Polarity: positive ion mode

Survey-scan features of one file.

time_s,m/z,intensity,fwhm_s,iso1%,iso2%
294,739.096,6.8e1,3,-,-
294,987.214,6.6e1,5,-,-
294,351.016,6.5e1,6,-,-
294,327.073,6.5e1,5,-,-
294,619.080,6.2e1,3,-,-
294,601.069,5.3e1,2,-,-
294,663.121,3.5e1,4,-,-
294,369.101,3.4e1,4,-,-
294,1072.177,3.0e1,4,-,-
294,412.008,8.4e1,3,-,-
294,413.022,7.2e1,6,27,25
294,738.090,6.8e1,4,-,-
294,331.116,4.4e1,3,-,-
294,1060.164,4.3e1,4,71,-
294,545.127,3.9e1,5,-,-
294,223.063,2.8e1,3,-,-
295,229.977,7.7e1,10,-,-
295,396.020,3.9e1,6,-,-
295,1413.251,3.7e1,4,-,-
295,825.317,3.1e1,5,-,-
295,251.188,4.3e1,4,-,-
295,231.978,2.9e1,7,-,-
296,365.174,4.1e1,5,-,-
297,469.050,3.3e1,4,-,-
298,416.138,5.4e1,3,-,-
298,890.097,4.2e1,5,73,-
298,889.100,3.3e1,4,-,-
298,363.070,1.1e2,4,-,-
298,394.005,7.8e1,2,-,-
298,372.125,7.3e1,4,-,-
298,397.009,6.4e1,6,-,-
298,254.088,6.3e1,4,-,-
298,209.071,5.7e1,4,-,-
298,132.049,5.0e1,4,-,-
298,529.041,4.3e1,5,-,-
299,339.073,1.0e2,9,-,-
299,225.076,8.6e1,4,-,-
299,372.133,6.8e1,5,-,-
299,342.089,4.2e1,3,-,-
299,339.069,9.8e1,5,-,-
299,437.035,4.6e1,10,-,-
302,130.009,6.4e1,24,-,-
302,111.986,4.0e1,10,-,-
303,176.113,3.5e1,4,-,-
304,182.191,8.2e1,5,-,-
304,341.138,3.6e1,4,-,-
305,191.034,3.2e1,3,-,-
306,186.960,8.8e1,21,-,-
307,133.101,3.4e1,5,-,-
308,191.145,5.4e1,5,-,-
312,437.064,5.8e1,4,-,-
312,518.031,5.4e1,4,-,-
312,124.113,3.0e1,4,-,-
313,222.101,8.8e1,5,-,-
313,384.153,5.5e1,4,-,-
313,188.113,5.2e1,5,-,-
314,400.146,5.0e1,6,-,-
315,238.097,4.0e1,3,-,-
316,182.982,4.0e1,6,-,-
316,647.133,3.5e1,6,-,-
318,111.986,4.5e1,9,-,-
321,839.345,5.9e1,6,-,-
322,647.135,3.7e1,3,-,-
322,102.014,4.9e1,45,-,-
323,171.996,3.2e1,10,-,-
324,465.094,5.5e1,4,35,-
324,502.166,2.9e1,2,-,-
325,592.183,7.1e1,3,-,-
325,207.068,4.9e1,7,-,-
327,577.184,4.3e1,5,-,-
330,159.966,3.1e1,18,-,-
331,154.988,5.1e1,9,-,-
333,154.991,4.8e1,5,-,-
333,111.984,3.6e1,18,-,-
336,182.980,3.4e1,14,-,-
341,169.982,3.2e1,5,-,-
342,202.129,6.5e1,6,-,-
342,143.043,3.1e1,5,-,-
342,665.289,3.0e1,2,-,-
344,207.067,3.8e1,2,-,-
344,592.183,4.6e1,4,36,-
345,575.178,5.5e1,4,-,-
346,309.226,4.1e1,6,25,-
346,592.176,3.1e1,4,52,-
352,154.992,5.0e1,25,-,-
354,202.127,7.0e1,8,-,-
354,534.042,4.3e1,6,-,-
355,532.049,7.3e1,7,-,-
355,414.163,6.6e1,8,-,-
355,451.084,1.1e2,8,36,-
355,218.107,4.1e1,6,-,-
356,138.129,4.3e1,7,-,-
357,252.109,7.1e1,9,-,-
357,422.132,3.8e1,4,-,-
360,355.114,3.0e1,8,-,-
360,143.041,3.0e1,30,-,-
361,325.103,4.1e1,5,-,-
362,369.120,3.1e1,9,-,-
363,111.985,4.1e1,25,-,-
366,154.988,4.9e1,7,-,-
367,154.992,4.6e1,4,-,-
368,169.981,2.8e1,21,-,-
369,141.961,8.5e1,70,-,-
370,575.174,4.9e1,7,-,-
371,182.982,4.3e1,13,-,-
371,102.015,4.7e1,21,-,-
373,159.967,3.3e1,30,-,-
375,169.980,3.3e1,8,-,-
376,575.184,4.9e1,9,-,-
376,143.041,3.0e1,30,-,-
380,111.984,4.3e1,15,-,-
381,154.992,4.9e1,10,-,-
385,130.009,8.4e1,100,-,-
386,143.045,2.8e1,4,-,-
387,169.978,3.4e1,17,12,-
387,156.971,3.2e1,5,-,-
388,115.967,3.4e1,20,-,-
389,128.953,1.1e2,96,-,-
390,171.994,3.2e1,6,-,-
391,154.992,5.5e1,10,-,-
396,169.980,3.6e1,3,-,-
402,102.014,5.4e1,57,-,-
404,171.995,2.8e1,11,-,-
404,149.955,2.8e1,20,-,-
411,115.967,3.2e1,22,-,-
419,111.982,4.2e1,3,-,-
419,182.984,3.6e1,7,-,-
419,139.988,2.8e1,8,-,-
422,102.018,5.2e1,5,-,-
423,156.970,2.9e1,7,-,-
429,159.969,3.1e1,6,-,-
429,154.992,6.5e1,39,-,-
430,171.994,2.8e1,9,-,-
431,163.041,3.0e1,11,-,-
431,182.986,3.4e1,4,-,-
437,141.961,8.0e1,33,-,-
438,186.960,9.5e1,7,-,-
439,226.180,3.4e1,10,-,-
439,156.969,2.9e1,5,-,-
440,111.986,3.9e1,8,-,-
441,159.967,3.5e1,65,-,-
442,102.014,4.7e1,14,-,-
443,102.018,4.3e1,5,-,-
443,169.980,3.6e1,43,-,-
444,110.019,5.7e1,135,-,-
445,149.952,3.4e1,5,-,-
446,154.992,4.9e1,13,-,-
446,182.986,3.3e1,8,-,-
448,186.961,9.7e1,7,-,-
448,182.973,3.9e1,4,-,-
452,184.985,3.2e1,3,-,-
453,111.984,4.6e1,27,-,-
454,182.982,3.5e1,3,-,-
457,156.968,3.5e1,13,-,-
458,139.987,2.9e1,17,-,-
460,169.978,2.8e1,5,-,-
460,182.984,3.0e1,5,-,-
461,154.991,5.6e1,17,-,-
462,149.955,3.2e1,12,-,-
464,159.968,3.3e1,20,-,-
474,182.980,3.8e1,4,-,-
474,169.981,3.5e1,13,-,-
475,156.975,3.4e1,19,-,-
475,171.994,2.9e1,34,-,-
475,184.985,2.8e1,5,-,-
476,141.961,7.9e1,83,-,-
477,149.952,3.6e1,8,-,-
477,482.228,3.6e1,7,-,-
479,111.984,4.7e1,12,-,-
480,128.953,1.0e2,231,-,-
483,154.992,5.6e1,8,-,-
483,115.966,2.9e1,58,-,-
484,182.979,4.3e1,7,-,-
488,186.959,1.0e2,64,-,-
488,169.980,4.3e1,32,-,-
488,159.967,3.5e1,51,-,-
489,102.017,4.4e1,10,-,-
491,149.957,3.6e1,12,-,-
492,154.991,5.9e1,13,-,-
492,111.985,4.8e1,31,-,-
493,228.198,6.1e1,18,-,-
494,102.015,4.2e1,17,-,-
495,184.983,2.9e1,5,-,-
496,186.961,1.0e2,6,-,-
496,139.987,3.0e1,5,-,-
502,156.974,3.7e1,4,-,-
505,149.954,4.7e1,31,-,-
510,154.991,5.2e1,10,-,-
512,139.990,3.0e1,9,-,-
514,169.979,3.7e1,6,-,-
517,154.989,4.1e1,5,-,-
517,171.994,3.1e1,30,-,-
519,111.984,3.5e1,5,-,-
522,154.992,5.5e1,9,-,-
524,130.010,8.5e1,128,-,-
525,182.976,4.7e1,4,-,-
525,149.958,3.2e1,10,-,-
526,169.980,3.3e1,38,-,-
527,159.967,3.6e1,32,-,-
530,675.283,3.3e1,6,-,-
532,156.974,3.4e1,3,-,-
533,102.014,3.7e1,11,-,-
534,488.272,3.7e1,2,-,-
534,281.104,4.4e1,3,-,-
535,790.390,6.2e1,9,-,-
535,487.101,2.8e1,21,-,-
535,675.272,3.4e1,11,-,-
535,369.178,3.3e1,7,-,-
536,474.252,8.2e1,25,-,-
536,121.066,8.1e1,16,-,-
536,466.223,7.0e1,8,-,-
536,369.171,3.5e1,15,-,-
536,171.993,2.9e1,6,-,-
536,121.068,8.1e1,10,-,-
536,425.140,5.2e1,8,-,-
537,389.188,5.6e1,4,-,-
538,432.242,9.2e1,29,-,-
538,267.124,7.2e1,4,-,-
538,486.099,4.6e1,5,-,-
538,409.163,5.0e1,9,30,-
540,110.021,4.3e1,4,-,-
540,488.269,2.9e1,9,-,-
541,281.105,3.5e1,18,-,-
541,149.953,3.1e1,4,-,-
541,115.968,2.8e1,8,-,-
542,154.992,5.2e1,16,-,-
543,267.128,5.9e1,4,-,-
543,182.980,4.5e1,7,-,-
543,149.956,3.1e1,7,-,-
545,111.987,3.5e1,5,-,-
545,102.015,3.4e1,8,-,-
547,466.230,3.8e1,8,-,-
547,389.179,3.9e1,3,-,-
547,281.100,2.8e1,8,-,-
548,139.992,3.0e1,6,-,-
551,102.016,4.2e1,29,-,-
551,267.130,4.7e1,8,-,-
552,171.996,3.0e1,22,-,-
553,419.227,5.5e1,9,-,-
553,466.222,3.7e1,12,-,-
554,110.020,6.1e1,138,-,-
555,288.292,5.3e1,10,-,-
555,139.990,3.5e1,16,-,-
555,425.142,3.1e1,15,-,-
558,242.286,6.2e1,15,23,-
559,486.101,3.1e1,3,-,-
559,184.985,2.8e1,5,-,-
560,419.230,5.1e1,2,-,-
560,474.259,4.6e1,3,-,-
561,154.995,4.4e1,5,-,-
561,169.982,3.7e1,10,-,-
562,115.967,3.0e1,35,-,-
562,419.225,4.5e1,3,-,-
562,267.124,4.1e1,4,-,-
563,432.246,4.8e1,4,-,-
563,102.509,2.8e1,33,-,-
564,404.207,5.6e1,7,-,-
564,419.231,4.2e1,3,-,-
564,281.103,3.3e1,4,-,-
567,141.961,7.2e1,12,14,-
568,288.290,6.3e1,12,-,-
568,154.990,5.6e1,25,-,-
569,141.964,6.4e1,7,-,-
569,139.989,4.2e1,26,-,-
570,169.977,3.2e1,4,-,-
574,182.972,3.9e1,9,-,-
577,186.959,1.0e2,21,-,-
577,242.288,5.0e1,20,-,-
578,130.010,8.1e1,171,-,-
580,156.972,3.2e1,4,-,-
580,141.962,6.9e1,32,-,-
581,149.955,4.8e1,56,-,-
582,182.978,3.4e1,6,-,-
582,169.980,2.9e1,6,-,-
582,186.962,1.0e2,15,-,-
583,159.967,3.0e1,23,-,-
584,102.016,3.6e1,8,-,-
585,154.990,4.5e1,6,-,-
589,182.985,3.5e1,3,-,-
591,154.995,4.2e1,4,-,-
591,111.985,3.8e1,29,-,-
594,154.991,5.8e1,12,-,-
596,186.960,8.7e1,22,-,-
596,182.978,4.4e1,6,-,-
598,184.986,3.3e1,3,-,-
598,111.987,3.1e1,3,-,-
599,169.981,2.9e1,8,-,-
599,186.963,8.7e1,5,-,-
604,111.983,3.4e1,6,-,-
605,141.960,5.5e1,9,-,-
606,169.982,3.3e1,6,-,-
606,115.967,2.9e1,13,-,-
607,111.986,3.8e1,7,-,-
609,139.990,3.8e1,31,-,-
610,154.991,4.5e1,8,-,-
610,102.017,3.7e1,5,-,-
614,111.989,3.2e1,3,-,-
614,153.954,3.1e1,7,-,-
614,169.979,3.2e1,12,-,-
618,154.991,4.5e1,6,-,-
619,151.953,3.0e1,5,-,-
619,184.987,3.3e1,7,-,-
619,368.299,2.9e1,7,-,-
620,354.289,6.8e1,11,19,-
622,186.960,9.2e1,20,-,-
628,184.988,3.4e1,12,-,-
628,184.983,3.2e1,5,-,-
632,354.287,7.0e1,27,-,-
632,139.989,4.6e1,11,-,-
635,154.988,4.9e1,9,-,-
636,128.953,6.1e1,52,-,-
636,111.987,3.2e1,25,-,-
636,151.953,3.2e1,19,-,-
637,149.956,4.8e1,35,-,-
638,139.987,4.3e1,5,-,-
641,184.987,4.0e1,8,-,-
646,141.963,6.0e1,17,-,-
647,186.961,8.3e1,34,-,-
650,149.953,5.4e1,2,-,-
651,111.984,3.2e1,3,-,-
653,154.988,5.4e1,3,-,-
654,184.987,4.1e1,4,-,-
657,151.951,2.8e1,10,-,-
663,154.991,4.1e1,4,-,-
663,111.984,3.0e1,8,-,-
664,184.984,3.7e1,3,-,-
668,141.963,6.3e1,7,-,-
668,130.969,5.2e1,35,-,-
669,184.989,4.3e1,11,-,-
669,154.989,4.1e1,6,-,-
674,141.963,6.2e1,12,-,-
674,154.996,3.5e1,3,-,-
674,143.965,2.9e1,7,-,-
675,149.956,5.5e1,37,-,-
675,139.990,5.2e1,13,-,-
679,111.521,3.8e1,48,-,-
681,128.951,3.7e1,15,-,-
682,186.963,6.1e1,5,-,-
684,128.954,4.3e1,4,-,-
684,101.071,3.2e1,44,-,-
687,139.988,4.3e1,5,-,-
687,335.281,3.5e1,22,-,-
689,154.991,3.4e1,3,-,-
691,128.954,4.7e1,26,-,-
693,186.965,7.0e1,13,-,-
693,186.961,6.7e1,12,-,-
694,184.988,4.5e1,17,-,-
694,141.963,6.0e1,7,-,-
694,115.966,3.8e1,65,-,-
697,335.280,3.5e1,5,-,-
697,143.962,3.2e1,20,-,-
697,101.071,3.1e1,16,-,-
698,153.956,3.3e1,6,-,-
701,130.969,4.9e1,20,-,-
702,139.990,6.2e1,38,-,-
703,572.439,4.5e1,5,-,-
706,151.952,3.5e1,3,-,-
707,141.960,5.8e1,11,-,-
707,379.304,4.1e1,4,-,-
708,366.320,4.4e1,15,-,-
709,151.955,3.5e1,13,-,-
709,616.462,2.9e1,5,-,-
710,154.986,4.9e1,6,-,-
710,151.951,3.2e1,13,-,-
711,335.279,5.0e1,4,-,-
711,542.423,3.1e1,3,-,-
711,410.352,4.5e1,9,-,-
713,186.964,7.8e1,6,-,-
715,143.961,3.1e1,8,-,-
715,424.349,2.8e1,3,-,-
715,182.961,3.2e1,5,-,-
716,485.385,3.5e1,5,-,-
716,528.413,9.8e1,19,-,-
717,335.283,6.7e1,7,-,-
717,366.323,5.4e1,19,-,-
717,128.952,3.6e1,16,-,-
717,141.964,6.4e1,8,-,-
718,440.360,9.3e1,16,-,-
718,396.332,5.3e1,3,-,-
718,485.393,3.9e1,10,-,-
719,454.379,6.5e1,9,-,-
719,423.334,3.4e1,23,-,-
719,101.072,3.3e1,24,-,-
720,401.290,3.4e1,8,-,-
720,143.964,2.9e1,11,-,-
720,184.987,6.2e1,30,-,-
720,441.364,3.8e1,4,-,-
723,528.418,9.9e1,6,-,-
723,380.326,3.6e1,7,-,-
723,130.966,3.0e1,9,-,-
723,379.310,5.7e1,18,-,-
724,128.955,3.0e1,5,-,-
725,186.962,6.1e1,4,-,-
725,140.998,3.2e1,21,-,-
726,153.953,3.2e1,12,-,-
727,139.992,6.9e1,12,-,-
727,151.953,3.6e1,8,-,-
728,143.961,3.0e1,15,-,-
729,529.415,3.8e1,15,-,-
729,165.986,3.1e1,5,-,-
